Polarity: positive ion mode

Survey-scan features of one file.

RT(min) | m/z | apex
10.11 | 187.967 | 4.1e0
10.11 | 117.967 | 8.1e0
10.12 | 204.969 | 6.1e0
10.12 | 101.505 | 5.1e0
10.13 | 184.990 | 1.7e1
10.13 | 165.987 | 8.1e0
10.13 | 125.965 | 6.1e0
10.14 | 242.891 | 8.1e0
10.15 | 109.023 | 4.1e0
10.15 | 135.118 | 4.1e0
10.16 | 102.091 | 4.1e0
10.16 | 241.893 | 1.7e1
10.16 | 124.959 | 3.0e0
10.17 | 139.989 | 2.4e1
10.17 | 111.980 | 1.6e1
10.17 | 367.144 | 1.0e1
10.18 | 158.009 | 1.7e1
10.18 | 102.509 | 7.1e0
10.18 | 187.956 | 6.1e0
10.19 | 101.007 | 5.1e0
10.20 | 730.289 | 1.4e1
10.20 | 131.966 | 4.3e0
10.21 | 353.277 | 2.6e1
10.21 | 101.070 | 7.1e0
10.21 | 677.377 | 7.1e0
10.22 | 184.985 | 2.1e1
10.22 | 111.985 | 1.6e1
10.22 | 213.897 | 7.1e0
10.22 | 101.511 | 5.1e0
10.22 | 110.975 | 2.0e0
10.23 | 182.984 | 1.5e1
10.23 | 258.901 | 1.2e1
10.23 | 335.272 | 8.1e0
10.24 | 429.221 | 2.1e0
10.24 | 108.963 | 2.0e0
10.26 | 143.960 | 1.9e1
10.26 | 161.963 | 4.1e0
10.27 | 360.318 | 4.1e0
10.28 | 158.003 | 1.4e1
10.29 | 241.887 | 1.7e1
10.31 | 110.518 | 5.1e0
10.32 | 140.991 | 9.9e0
10.33 | 353.274 | 1.9e1
10.33 | 224.013 | 3.0e0
10.33 | 263.855 | 2.0e0
10.34 | 144.985 | 6.5e0
10.35 | 139.991 | 2.8e1
10.36 | 182.980 | 2.1e1
10.37 | 112.952 | 1.0e1
10.37 | 195.988 | 3.0e0
10.37 | 109.026 | 3.0e0
10.38 | 154.997 | 1.6e1
10.38 | 160.999 | 2.0e0
10.39 | 413.258 | 3.0e0
10.41 | 141.959 | 3.5e1
10.41 | 159.974 | 1.3e1
10.41 | 113.013 | 1.2e1
10.42 | 140.960 | 9.1e0
10.42 | 112.085 | 4.1e0
10.42 | 284.923 | 3.0e0
10.43 | 100.510 | 2.9e1
10.43 | 139.987 | 2.2e1
10.43 | 699.371 | 2.1e1
10.43 | 112.516 | 1.0e1
10.43 | 200.004 | 6.1e0
10.43 | 101.011 | 4.3e0
10.43 | 111.984 | 1.8e1
10.43 | 140.996 | 1.5e1
10.43 | 270.883 | 3.0e0
10.44 | 694.404 | 2.0e1
10.44 | 100.013 | 8.1e0
10.45 | 129.956 | 3.0e0
10.46 | 139.990 | 2.5e1
10.46 | 519.338 | 1.6e1
10.46 | 101.007 | 5.1e0
10.49 | 261.227 | 1.4e1
10.49 | 159.967 | 1.2e1
10.49 | 243.888 | 9.1e0
10.49 | 139.026 | 6.1e0
10.50 | 158.005 | 1.1e1
10.51 | 476.283 | 3.4e1
10.51 | 241.883 | 1.3e1
10.52 | 730.287 | 2.4e1
10.53 | 128.954 | 3.3e1
10.53 | 699.356 | 2.2e1
10.53 | 694.404 | 2.1e1
10.53 | 184.985 | 1.8e1
10.54 | 476.276 | 3.2e1
10.54 | 143.968 | 1.7e1
10.54 | 159.972 | 1.5e1
10.54 | 261.225 | 8.1e0
10.55 | 101.515 | 4.1e0
10.55 | 336.257 | 3.0e0
10.55 | 575.264 | 2.0e0
10.56 | 182.990 | 1.7e1
10.58 | 519.326 | 3.4e1
10.58 | 236.942 | 6.0e0
10.59 | 100.509 | 2.6e1
10.60 | 115.970 | 2.1e1
10.60 | 520.285 | 1.8e1
10.60 | 113.518 | 4.1e0
10.60 | 304.889 | 2.0e0
10.60 | 382.303 | 2.0e0
10.61 | 158.004 | 1.5e1
10.62 | 139.992 | 2.7e1
10.62 | 111.983 | 1.4e1
10.63 | 101.013 | 5.1e0
10.63 | 110.526 | 3.0e0
10.64 | 112.518 | 1.5e1
10.64 | 100.012 | 9.1e0
10.64 | 730.303 | 9.1e0
10.64 | 171.152 | 5.1e0
10.65 | 241.888 | 1.3e1
10.65 | 117.959 | 1.0e1
10.65 | 353.272 | 2.1e1
10.66 | 100.953 | 4.4e0
10.68 | 140.993 | 1.3e1
10.68 | 109.021 | 5.1e0
10.69 | 182.980 | 1.4e1
10.69 | 125.969 | 6.1e0
10.69 | 124.962 | 6.1e0
10.69 | 110.515 | 5.1e0
10.71 | 130.970 | 2.8e1
10.71 | 184.987 | 2.4e1
10.71 | 128.952 | 3.5e1
10.71 | 111.521 | 2.4e1
10.71 | 149.025 | 5.1e0
10.72 | 730.286 | 9.1e0
10.73 | 101.072 | 5.1e0
10.74 | 182.990 | 1.6e1
10.74 | 142.990 | 7.1e0
10.76 | 113.016 | 1.2e1
10.76 | 100.011 | 1.0e1
10.77 | 117.955 | 7.4e0
10.77 | 114.013 | 5.1e0
10.78 | 141.000 | 1.6e1
10.78 | 111.977 | 1.2e1
10.78 | 163.990 | 5.1e0
10.78 | 101.009 | 5.1e0
10.79 | 155.000 | 1.6e1
10.80 | 110.976 | 3.0e0
10.81 | 241.885 | 1.8e1
10.81 | 101.067 | 1.1e1
10.81 | 577.265 | 5.1e0
10.82 | 111.982 | 1.8e1
10.82 | 102.088 | 6.1e0
10.82 | 201.008 | 6.1e0
10.82 | 125.964 | 4.1e0
10.83 | 102.032 | 5.4e0
10.84 | 113.019 | 1.2e1
10.84 | 171.999 | 1.0e1
10.85 | 144.980 | 1.0e1
10.85 | 124.960 | 3.4e0
10.87 | 333.142 | 6.1e0
10.88 | 432.890 | 2.0e0
10.89 | 105.960 | 2.0e0
10.90 | 158.005 | 1.2e1
10.90 | 101.508 | 7.4e0
10.90 | 110.519 | 4.1e0
10.90 | 113.508 | 3.0e0
10.90 | 147.929 | 2.0e0
10.91 | 182.983 | 1.8e1
10.93 | 114.974 | 9.8e0
10.94 | 111.984 | 1.9e1
10.97 | 140.992 | 1.3e1
10.98 | 278.221 | 1.4e1
10.99 | 111.518 | 1.9e1
10.99 | 145.957 | 1.3e1
11.00 | 125.969 | 9.6e0
11.00 | 187.963 | 4.1e0
11.01 | 110.018 | 2.9e1
11.02 | 142.966 | 6.1e0
11.03 | 117.962 | 9.1e0
11.04 | 182.974 | 1.6e1
11.04 | 112.519 | 1.5e1
11.04 | 113.018 | 1.4e1
11.04 | 100.011 | 1.2e1
11.04 | 187.956 | 4.6e0
11.04 | 157.038 | 3.0e0
11.04 | 183.991 | 3.0e0
11.06 | 224.002 | 7.1e0
11.06 | 454.298 | 2.0e0
11.07 | 110.020 | 3.3e1
11.07 | 184.984 | 3.0e1
11.07 | 101.507 | 7.1e0
11.07 | 102.132 | 5.1e0
11.08 | 122.964 | 3.0e0
11.08 | 282.898 | 3.0e0
11.09 | 101.009 | 3.0e0
11.09 | 412.209 | 5.1e0
11.09 | 240.111 | 4.1e0
11.09 | 157.089 | 4.1e0
11.10 | 115.967 | 2.2e1
11.10 | 143.961 | 2.0e1
11.10 | 632.202 | 1.3e1
11.10 | 112.959 | 1.2e1
11.11 | 579.283 | 3.0e1
11.12 | 139.993 | 3.5e1
11.12 | 278.227 | 1.4e1
11.12 | 633.215 | 1.3e1
11.12 | 637.215 | 7.1e0
11.12 | 117.955 | 7.1e0
11.12 | 140.954 | 6.1e0
11.12 | 105.960 | 2.0e0
11.13 | 241.887 | 1.9e1
11.14 | 139.987 | 2.8e1
11.14 | 147.960 | 3.0e0
11.15 | 111.521 | 2.7e1
11.15 | 101.073 | 6.1e0
11.15 | 176.972 | 3.0e0
11.18 | 353.276 | 2.2e1
11.19 | 111.974 | 8.1e0
11.20 | 139.991 | 3.6e1
11.20 | 111.983 | 1.6e1
11.20 | 114.013 | 7.1e0
11.20 | 282.914 | 3.0e0
11.20 | 176.971 | 5.1e0
11.21 | 353.285 | 1.6e1
11.21 | 109.024 | 4.1e0
11.21 | 102.505 | 3.0e0
11.22 | 635.196 | 1.3e1
11.22 | 171.998 | 1.1e1
11.22 | 156.965 | 6.9e0
11.22 | 537.301 | 6.1e0
11.22 | 102.127 | 5.1e0
11.22 | 102.092 | 4.1e0
11.23 | 115.966 | 2.2e1
11.23 | 154.994 | 1.8e1
11.23 | 241.888 | 1.3e1
11.23 | 110.960 | 4.1e0
11.25 | 130.011 | 7.1e0
11.25 | 174.953 | 2.0e0
11.26 | 110.519 | 7.1e0
11.26 | 179.000 | 3.0e0
11.26 | 140.994 | 1.3e1
11.26 | 126.961 | 6.1e0
11.27 | 487.257 | 2.2e1
11.27 | 469.244 | 9.1e0
11.27 | 131.928 | 2.0e0
11.28 | 128.952 | 3.1e1
11.29 | 522.305 | 2.7e1
11.29 | 113.018 | 1.8e1
11.31 | 487.249 | 2.5e1
11.31 | 158.005 | 1.0e1
11.31 | 187.961 | 5.1e0
11.31 | 313.905 | 5.1e0
11.31 | 125.970 | 4.8e0
11.31 | 137.989 | 3.0e0
11.31 | 110.514 | 3.0e0
11.32 | 335.261 | 3.2e1
11.32 | 102.507 | 5.1e0
11.34 | 130.004 | 4.5e0
11.34 | 101.007 | 4.1e0
11.34 | 167.988 | 4.1e0
11.35 | 479.294 | 3.4e1
11.35 | 184.986 | 2.6e1
11.35 | 116.976 | 4.1e0
11.35 | 105.963 | 3.0e0
11.36 | 111.979 | 1.5e1
11.36 | 117.965 | 1.2e1
11.37 | 110.018 | 3.1e1
11.37 | 128.957 | 2.9e1
11.37 | 143.961 | 2.2e1
11.37 | 153.990 | 4.5e0
11.37 | 102.088 | 3.0e0
11.38 | 112.522 | 2.1e1
11.39 | 130.968 | 2.4e1
11.39 | 158.000 | 1.3e1
11.39 | 165.987 | 9.1e0
11.40 | 241.886 | 2.0e1
11.40 | 145.955 | 1.7e1
11.40 | 124.962 | 5.1e0
11.41 | 110.522 | 6.1e0
11.41 | 160.976 | 3.0e0
11.42 | 275.208 | 8.1e0
11.42 | 130.007 | 6.8e0
11.42 | 182.195 | 3.0e0
11.43 | 100.012 | 9.8e0
11.44 | 139.988 | 3.5e1
11.44 | 115.969 | 2.3e1
11.44 | 632.193 | 1.0e1
11.45 | 109.017 | 3.0e0
11.46 | 563.178 | 3.0e0
11.46 | 208.956 | 2.0e0
11.47 | 527.246 | 4.1e0
11.48 | 111.521 | 2.7e1
11.48 | 117.962 | 1.2e1
11.48 | 488.240 | 3.0e0
11.48 | 537.309 | 1.3e1
11.49 | 143.965 | 2.4e1
11.49 | 112.959 | 1.0e1
11.49 | 507.280 | 5.1e0
11.49 | 171.148 | 4.1e0
11.49 | 174.949 | 2.0e0
11.50 | 333.232 | 1.4e1
11.50 | 102.092 | 5.1e0
11.51 | 130.965 | 1.6e1
11.51 | 112.098 | 4.1e0
11.52 | 115.966 | 1.8e1
11.52 | 158.004 | 1.4e1
11.52 | 354.275 | 1.1e1
11.52 | 101.508 | 5.1e0
11.52 | 207.016 | 4.1e0
11.52 | 109.520 | 3.0e0
11.53 | 142.996 | 6.8e0
11.53 | 159.977 | 6.1e0
11.53 | 143.037 | 4.1e0
11.55 | 128.953 | 3.1e1
11.55 | 335.263 | 2.6e1
11.55 | 169.980 | 1.2e1
11.55 | 112.094 | 5.1e0
11.56 | 144.983 | 9.1e0
11.56 | 114.015 | 5.1e0
11.56 | 188.965 | 5.1e0
11.57 | 412.216 | 2.0e0
11.58 | 102.034 | 3.0e0
11.58 | 453.223 | 2.0e0
11.59 | 128.958 | 2.1e1
11.59 | 111.980 | 1.3e1
11.59 | 157.999 | 1.2e1
11.59 | 112.961 | 1.0e1
11.59 | 125.978 | 9.8e0
11.59 | 100.956 | 4.1e0
11.59 | 131.972 | 3.0e0
11.60 | 143.964 | 2.9e1
11.60 | 130.972 | 2.1e1
11.60 | 533.346 | 3.0e0
11.61 | 149.029 | 5.1e0
11.61 | 102.504 | 3.0e0
11.63 | 110.523 | 4.1e0
11.64 | 112.518 | 1.5e1
11.64 | 635.220 | 6.1e0
11.64 | 101.506 | 6.1e0
11.64 | 126.960 | 5.1e0
11.64 | 619.301 | 4.1e0
11.64 | 113.964 | 3.6e1
11.64 | 100.013 | 1.1e1
11.64 | 142.958 | 4.1e0
11.64 | 119.959 | 2.0e0
11.65 | 143.959 | 2.7e1
11.65 | 113.018 | 1.6e1
11.65 | 137.973 | 9.1e0
11.65 | 469.239 | 8.1e0
11.65 | 152.991 | 3.0e0
11.65 | 111.841 | 2.0e0
11.67 | 112.521 | 1.8e1
11.67 | 111.983 | 9.9e0
11.67 | 102.132 | 5.8e0
11.69 | 139.993 | 3.5e1
11.69 | 125.973 | 7.1e0
11.69 | 140.995 | 1.6e1
11.69 | 130.012 | 1.1e1
11.69 | 155.974 | 3.0e0
11.70 | 335.258 | 2.1e1
11.70 | 507.281 | 9.1e0
11.70 | 117.961 | 8.1e0
11.70 | 114.018 | 6.1e0
11.70 | 114.974 | 6.1e0
11.71 | 580.295 | 1.0e1
11.72 | 313.914 | 8.1e0
11.72 | 159.978 | 5.1e0
11.74 | 489.242 | 1.3e1
11.75 | 186.959 | 3.3e1
11.75 | 337.286 | 7.4e0
11.75 | 163.987 | 7.1e0
11.75 | 101.006 | 6.1e0
11.75 | 579.286 | 1.6e1
11.75 | 153.983 | 6.1e0
11.75 | 111.604 | 3.0e0
11.76 | 184.988 | 2.8e1
11.76 | 215.120 | 3.0e0
11.77 | 145.957 | 1.3e1
11.78 | 130.972 | 1.9e1
11.78 | 111.941 | 3.7e0
11.78 | 108.971 | 2.0e0
11.78 | 660.476 | 2.0e0
11.79 | 169.980 | 1.0e1
11.79 | 102.033 | 5.1e0
11.79 | 101.973 | 4.1e0
11.79 | 110.523 | 4.1e0
11.80 | 130.968 | 2.3e1
11.80 | 139.985 | 3.3e1
11.80 | 112.961 | 1.2e1
11.81 | 165.995 | 1.1e1
11.81 | 102.510 | 5.1e0
11.81 | 167.981 | 4.1e0
11.82 | 110.019 | 3.6e1
11.82 | 241.895 | 1.6e1
11.82 | 100.956 | 4.1e0
11.82 | 281.242 | 2.0e0
11.83 | 111.984 | 1.1e1
11.84 | 128.957 | 2.6e1
11.84 | 572.428 | 9.7e0
11.84 | 127.970 | 2.0e0
11.85 | 176.967 | 3.0e0
11.86 | 112.518 | 2.1e1
11.86 | 161.974 | 5.1e0
11.86 | 242.881 | 5.1e0
11.86 | 101.967 | 3.0e0
11.86 | 143.960 | 2.5e1
